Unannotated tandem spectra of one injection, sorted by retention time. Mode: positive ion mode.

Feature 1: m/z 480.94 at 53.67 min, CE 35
437.99(4.2%);
438.95(11.5%);
439.93(100.0%);
440.98(17.3%);
456.15(3.2%);
457.39(16.3%);
458.33(2.9%)

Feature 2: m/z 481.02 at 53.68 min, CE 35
438.30(2.5%);
438.99(11.4%);
439.97(100.0%);
441.06(14.4%);
456.83(6.5%);
457.67(11.9%);
458.71(1.2%)

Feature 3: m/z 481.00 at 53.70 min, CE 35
437.98(2.4%);
439.17(17.1%);
440.00(100.0%);
440.99(16.5%);
455.56(1.2%);
456.51(2.5%);
457.55(17.0%);
458.73(2.2%)

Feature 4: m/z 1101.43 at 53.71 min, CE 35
485.32(12.9%);
486.25(10.0%);
504.30(5.6%);
607.21(8.4%);
647.22(21.5%);
648.33(8.2%);
665.28(100.0%);
666.26(29.7%);
891.49(6.4%);
892.48(12.9%);
1043.38(35.2%);
1044.55(11.3%);
1083.56(22.7%);
1084.58(10.1%)

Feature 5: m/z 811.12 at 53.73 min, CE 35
438.05(7.7%);
666.09(17.2%);
680.08(61.4%);
681.02(17.0%);
722.65(15.3%);
727.95(5.1%);
736.35(100.0%);
737.03(95.9%);
737.92(8.6%);
788.08(28.2%);
789.01(9.5%);
793.22(8.9%);
794.03(5.9%);
801.69(7.5%)

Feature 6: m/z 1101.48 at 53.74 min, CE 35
339.23(4.7%);
485.35(13.3%);
486.31(9.2%);
607.33(8.7%);
647.37(20.4%);
648.32(4.3%);
665.30(100.0%);
666.37(10.2%);
834.40(4.0%);
891.58(5.4%);
892.37(10.5%);
1043.38(34.7%);
1083.58(20.7%);
1084.70(7.8%)

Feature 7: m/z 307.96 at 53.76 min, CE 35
175.07(8.4%);
180.15(5.0%);
202.00(34.5%);
203.13(2.8%);
208.02(8.9%);
209.09(10.3%);
216.11(2.8%);
238.03(3.8%);
244.08(90.7%);
245.10(26.6%);
265.91(66.2%);
266.90(18.1%);
280.00(100.0%);
281.01(10.6%)

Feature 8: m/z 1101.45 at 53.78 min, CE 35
485.28(13.8%);
486.22(10.4%);
607.25(9.0%);
632.32(6.5%);
647.31(17.8%);
648.38(8.2%);
665.27(100.0%);
666.26(24.3%);
891.51(6.2%);
892.41(11.5%);
1043.43(34.7%);
1044.49(8.9%);
1083.58(22.7%);
1084.64(10.9%)

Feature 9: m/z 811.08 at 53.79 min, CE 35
666.16(15.2%);
680.13(66.5%);
681.14(15.1%);
722.69(15.9%);
723.64(4.8%);
727.77(5.1%);
736.47(100.0%);
737.09(73.1%);
738.03(6.7%);
788.11(24.1%);
789.07(5.7%);
793.24(10.5%);
794.12(5.7%);
801.75(6.3%)

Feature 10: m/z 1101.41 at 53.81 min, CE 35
339.21(4.9%);
485.34(13.0%);
486.30(7.9%);
504.27(4.5%);
607.32(9.8%);
632.33(3.8%);
647.31(21.8%);
665.29(100.0%);
666.23(7.8%);
891.53(7.1%);
892.37(12.0%);
1043.35(37.0%);
1083.54(23.6%);
1084.62(6.5%)

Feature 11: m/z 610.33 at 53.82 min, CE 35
195.06(8.6%);
196.05(5.0%);
236.19(7.1%);
365.25(8.9%);
368.27(17.9%);
397.26(100.0%);
398.33(20.5%);
436.10(8.3%);
437.33(5.1%);
448.20(99.5%);
449.25(16.4%);
450.30(6.7%);
577.22(21.0%);
578.21(8.0%)

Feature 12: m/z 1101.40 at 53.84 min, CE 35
339.27(5.1%);
485.33(12.3%);
486.29(7.9%);
607.35(9.6%);
632.31(5.0%);
647.36(20.7%);
665.31(100.0%);
666.28(7.4%);
834.44(5.3%);
891.38(4.8%);
892.38(14.8%);
1043.39(36.0%);
1083.55(26.0%);
1084.58(5.4%)

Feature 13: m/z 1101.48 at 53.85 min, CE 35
339.26(4.8%);
485.33(12.7%);
486.28(8.2%);
607.31(9.2%);
647.31(21.7%);
648.34(4.2%);
665.30(100.0%);
666.24(9.1%);
859.36(4.4%);
891.38(5.3%);
892.34(13.0%);
1043.38(36.1%);
1083.53(22.9%);
1084.56(6.9%)

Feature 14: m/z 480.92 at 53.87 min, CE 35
437.97(21.3%);
438.98(13.0%);
440.00(100.0%);
440.97(16.4%);
455.49(5.5%);
456.42(1.8%);
457.05(5.9%);
457.71(10.6%)

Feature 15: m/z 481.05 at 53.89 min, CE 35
438.04(8.3%);
439.21(19.3%);
439.99(100.0%);
440.99(15.4%);
455.51(1.6%);
456.71(4.3%);
457.60(14.8%);
458.62(2.1%)

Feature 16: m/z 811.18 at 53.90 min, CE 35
308.37(2.0%);
666.29(10.3%);
667.29(2.0%);
680.05(23.2%);
680.74(25.9%);
722.85(10.6%);
723.80(1.9%);
727.84(3.8%);
736.14(3.2%);
736.79(100.0%);
788.18(13.9%);
789.09(3.1%);
792.88(2.2%);
793.68(6.0%)

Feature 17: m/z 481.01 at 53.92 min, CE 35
438.05(14.4%);
438.99(11.1%);
440.00(100.0%);
440.98(14.4%);
455.13(1.4%);
455.75(1.3%);
456.70(4.7%);
457.57(12.2%);
458.67(2.2%)

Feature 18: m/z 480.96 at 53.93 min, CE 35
437.97(4.4%);
438.96(11.0%);
439.97(100.0%);
440.95(15.0%);
456.06(1.2%);
456.91(5.8%);
457.64(12.5%);
458.57(2.4%)

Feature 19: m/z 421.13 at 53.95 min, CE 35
373.04(16.9%);
376.65(42.5%);
378.06(20.2%);
379.11(18.5%);
380.26(21.2%);
384.74(58.7%);
396.37(37.2%);
397.94(100.0%);
398.73(88.4%);
402.86(16.0%);
404.17(28.1%);
409.29(32.3%);
410.01(69.9%);
410.97(42.2%)

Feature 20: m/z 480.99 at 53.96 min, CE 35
437.99(36.9%);
439.26(19.0%);
440.00(100.0%);
441.08(15.1%);
455.07(2.0%);
455.72(3.9%);
456.84(4.7%);
457.62(13.1%);
458.75(1.7%)

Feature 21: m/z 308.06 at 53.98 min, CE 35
175.06(15.7%);
180.07(4.3%);
202.07(27.8%);
208.12(5.3%);
209.04(10.6%);
244.09(100.0%);
245.08(26.1%);
246.11(9.3%);
265.91(80.0%);
266.90(26.5%);
267.96(8.0%);
279.97(93.7%);
281.09(14.5%);
282.05(6.7%)

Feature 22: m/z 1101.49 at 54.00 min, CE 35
339.25(4.1%);
485.37(12.5%);
486.30(9.5%);
504.26(4.6%);
607.35(9.2%);
632.30(4.3%);
647.34(21.5%);
665.29(100.0%);
666.34(13.4%);
891.49(6.1%);
892.38(12.1%);
1043.38(33.7%);
1083.58(23.4%);
1084.61(8.0%)

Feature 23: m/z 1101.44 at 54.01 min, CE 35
339.24(4.6%);
485.37(13.4%);
486.32(10.1%);
504.33(4.8%);
607.38(10.2%);
632.39(4.5%);
647.35(20.9%);
665.29(100.0%);
666.37(9.0%);
891.54(6.4%);
892.39(12.8%);
1043.42(39.1%);
1083.57(25.3%);
1084.60(7.0%)

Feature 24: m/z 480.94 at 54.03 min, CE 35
437.96(11.0%);
439.11(21.1%);
439.95(100.0%);
440.96(18.2%);
455.51(2.6%);
456.69(4.4%);
457.54(17.7%);
458.71(2.3%)

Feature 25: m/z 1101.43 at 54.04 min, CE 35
485.37(12.5%);
486.32(9.4%);
504.36(4.8%);
607.34(9.4%);
632.37(4.4%);
647.31(21.0%);
665.35(100.0%);
666.25(7.7%);
834.34(4.8%);
891.65(6.3%);
892.41(11.1%);
1043.37(35.7%);
1083.55(24.0%);
1084.55(5.6%)

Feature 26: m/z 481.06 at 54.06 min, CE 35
438.13(2.1%);
438.96(21.4%);
439.98(100.0%);
441.04(16.2%);
442.06(1.6%);
455.89(1.6%);
456.98(7.8%);
457.65(7.8%);
458.78(1.4%)

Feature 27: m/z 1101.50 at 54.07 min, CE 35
339.27(4.5%);
485.36(12.1%);
486.35(8.6%);
607.31(8.0%);
647.37(21.1%);
648.36(4.1%);
665.30(100.0%);
666.36(11.5%);
745.33(4.0%);
891.40(5.3%);
892.38(12.5%);
1043.38(32.5%);
1083.53(24.4%);
1084.59(6.3%)

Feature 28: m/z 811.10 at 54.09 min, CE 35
438.11(3.8%);
439.10(3.2%);
456.26(2.6%);
666.26(11.3%);
680.12(33.6%);
722.27(4.6%);
727.79(3.6%);
736.52(100.0%);
737.46(14.3%);
738.41(2.6%);
787.91(5.0%);
788.74(6.0%);
793.34(12.2%);
801.87(5.4%)

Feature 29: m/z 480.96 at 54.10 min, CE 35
438.10(4.8%);
439.17(17.7%);
440.01(100.0%);
440.98(18.0%);
456.07(1.8%);
456.99(4.5%);
457.62(14.3%);
458.59(1.9%)

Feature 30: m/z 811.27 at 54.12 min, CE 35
438.01(9.0%);
666.09(20.3%);
680.06(79.1%);
681.02(18.8%);
722.80(21.2%);
727.59(8.0%);
736.27(100.0%);
736.88(82.3%);
737.50(33.3%);
788.10(27.5%);
789.07(6.1%);
793.16(11.1%);
794.23(7.8%);
801.64(10.2%)

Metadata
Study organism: Lotus japonicus
MS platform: LTQ-FT (Thermo Fisher Scientific)
This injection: tissue: stem; ecotype: MG-20; organism: Lotus japonicus
Dataset: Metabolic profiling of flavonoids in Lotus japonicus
